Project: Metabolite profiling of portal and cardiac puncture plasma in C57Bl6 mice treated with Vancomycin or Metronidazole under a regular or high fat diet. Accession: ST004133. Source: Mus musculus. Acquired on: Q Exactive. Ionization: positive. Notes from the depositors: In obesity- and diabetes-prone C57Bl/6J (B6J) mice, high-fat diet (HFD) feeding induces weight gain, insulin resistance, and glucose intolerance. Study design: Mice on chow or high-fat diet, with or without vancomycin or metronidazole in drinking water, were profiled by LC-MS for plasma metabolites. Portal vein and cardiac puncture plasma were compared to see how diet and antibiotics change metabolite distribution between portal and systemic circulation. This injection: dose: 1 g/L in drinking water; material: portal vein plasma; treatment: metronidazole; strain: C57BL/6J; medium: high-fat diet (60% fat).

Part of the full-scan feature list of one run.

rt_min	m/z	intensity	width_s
1.84	264.179	2.6e6	3
1.84	313.198	1.3e6	7
1.84	293.134	5.2e5	2
1.84	404.216	4.4e5	1
1.84	73.264	4.4e5	3
1.84	311.123	3.5e5	3
1.84	362.177	3.0e5	2
1.84	193.157	2.4e5	1
1.85	231.157	1.4e6	3
1.85	480.277	3.4e5	2
1.85	284.191	2.9e5	2
1.85	211.168	2.8e5	4
1.85	374.186	2.3e5	3
1.85	404.204	2.3e6	3
1.85	325.115	7.6e5	5
1.85	130.064	3.8e5	2
1.85	151.111	3.5e5	3
1.85	346.256	3.3e5	3
1.85	143.069	3.3e5	3
1.85	158.059	3.0e5	2
1.85	189.130	2.6e5	4
1.86	176.070	1.6e6	3
1.86	388.180	7.6e5	3
1.86	240.085	5.5e5	3
1.86	179.106	5.1e5	4
1.86	125.059	4.1e5	2
1.86	274.164	3.9e5	7
1.86	231.148	2.4e5	3
1.86	640.178	2.1e5	2
1.86	197.116	1.1e6	7
1.86	359.167	5.3e5	3
1.86	394.204	5.2e5	3
1.86	317.193	4.1e5	3
1.86	361.219	3.6e5	3
1.86	529.334	2.2e5	3
1.86	448.251	2.0e5	2
1.86	371.180	1.8e5	3
1.86	101.059	1.8e5	10
1.87	336.235	2.0e6	2
1.87	153.090	1.7e6	7
1.87	137.059	1.6e6	1
1.87	478.194	1.1e6	3
1.87	341.191	1.1e6	3
1.87	266.005	7.8e5	3
1.87	228.121	5.3e5	6
1.87	148.075	2.6e5	2
1.87	190.049	2.6e5	2
1.87	330.188	2.6e5	4
1.87	431.224	2.3e5	5
1.87	223.095	1.9e5	2
1.87	242.137	1.4e6	4
1.87	192.137	8.3e5	3
1.87	310.059	7.1e5	4
1.87	250.163	5.8e5	2
1.87	127.075	5.2e5	5
1.87	378.354	5.2e5	2
1.87	364.266	5.1e5	3
1.87	165.090	4.0e5	8
1.87	237.991	3.1e5	3
1.87	345.152	2.5e5	2
1.87	392.370	2.0e5	2
1.87	173.080	2.9e6	5
1.87	155.069	2.4e6	5
1.87	374.140	1.9e6	2
1.87	243.194	5.9e5	4
1.87	129.054	4.9e5	3
1.87	442.203	3.5e5	2
1.87	109.064	3.5e5	2
1.87	429.281	2.8e5	2
1.87	380.188	2.6e5	3
1.87	93.069	2.2e5	1
1.88	460.213	3.0e6	3
1.88	304.209	1.9e6	2
1.88	137.059	1.6e6	4
1.88	364.339	1.4e6	3
1.88	163.074	5.6e5	4
1.88	191.163	5.5e5	3
1.88	347.313	4.8e5	3
1.88	160.075	3.9e5	3
1.88	282.277	3.3e5	3
1.88	70.010	2.5e5	2
1.88	196.125	2.3e5	3
1.88	217.142	2.1e5	3
1.88	279.017	1.8e6	3
1.88	190.106	7.3e5	3
1.88	354.334	4.8e5	3
1.88	181.085	4.4e5	5
1.88	214.106	3.6e5	4
1.88	501.303	3.3e5	4
1.88	356.130	2.4e5	3
1.88	207.100	2.1e5	2
1.89	183.101	8.6e5	10
1.89	211.095	4.6e5	5
1.89	111.043	4.4e5	3
1.89	123.043	4.0e5	4
1.89	223.975	2.1e5	2
1.89	141.054	2.3e6	4
1.89	244.153	1.8e6	4
1.89	113.059	1.5e6	3
1.89	248.147	1.5e6	4
